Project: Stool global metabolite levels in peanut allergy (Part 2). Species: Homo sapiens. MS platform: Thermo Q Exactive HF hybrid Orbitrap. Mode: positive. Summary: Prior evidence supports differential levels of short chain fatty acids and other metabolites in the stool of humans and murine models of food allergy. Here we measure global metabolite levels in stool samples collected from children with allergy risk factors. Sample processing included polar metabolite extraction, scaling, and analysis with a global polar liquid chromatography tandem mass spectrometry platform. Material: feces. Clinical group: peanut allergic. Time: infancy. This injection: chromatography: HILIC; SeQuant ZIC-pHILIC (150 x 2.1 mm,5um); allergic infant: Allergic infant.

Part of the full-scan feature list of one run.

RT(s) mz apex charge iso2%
497 146.0814 1.7e5 - -
497 151.0559 1.6e5 - -
497 196.0713 1.6e5 - -
497 184.0716 1.6e5 - -
497 219.0964 1.5e5 - -
497 170.9703 1.4e5 - -
497 226.0701 1.3e5 - -
497 182.0819 1.2e5 - -
497 269.1062 1.1e5 - -
497 118.0657 1.1e5 - -
497 266.1246 1.1e5 - -
497 336.0894 9.1e4 - -
497 213.0863 9.1e4 - -
499 226.0158 4.1e5 - -
499 181.0500 3.4e5 - -
499 170.0815 3.0e5 - -
499 70.0659 2.3e5 - -
499 231.0874 2.2e5 - -
499 152.1283 2.1e5 - -
499 178.0715 2.0e5 - -
499 208.0824 1.9e5 - -
499 254.1220 1.5e5 - -
499 261.1456 1.1e5 - -
499 218.1146 1.0e5 - -
499 180.1241 9.9e4 - -
499 206.0947 9.8e4 - -
499 128.0708 9.8e4 - -
499 113.0002 9.7e4 - -
499 180.1598 9.1e4 - -
500 150.0260 4.6e5 - -
500 187.0371 4.1e5 - -
500 284.1323 2.5e5 - -
500 88.0915 2.2e5 - -
500 196.0723 2.0e5 - -
500 231.0851 1.9e5 - -
500 148.0805 1.7e5 - -
500 230.1124 1.4e5 - -
500 289.1407 1.1e5 - -
500 336.0853 1.1e5 - -
500 162.0894 1.1e5 - -
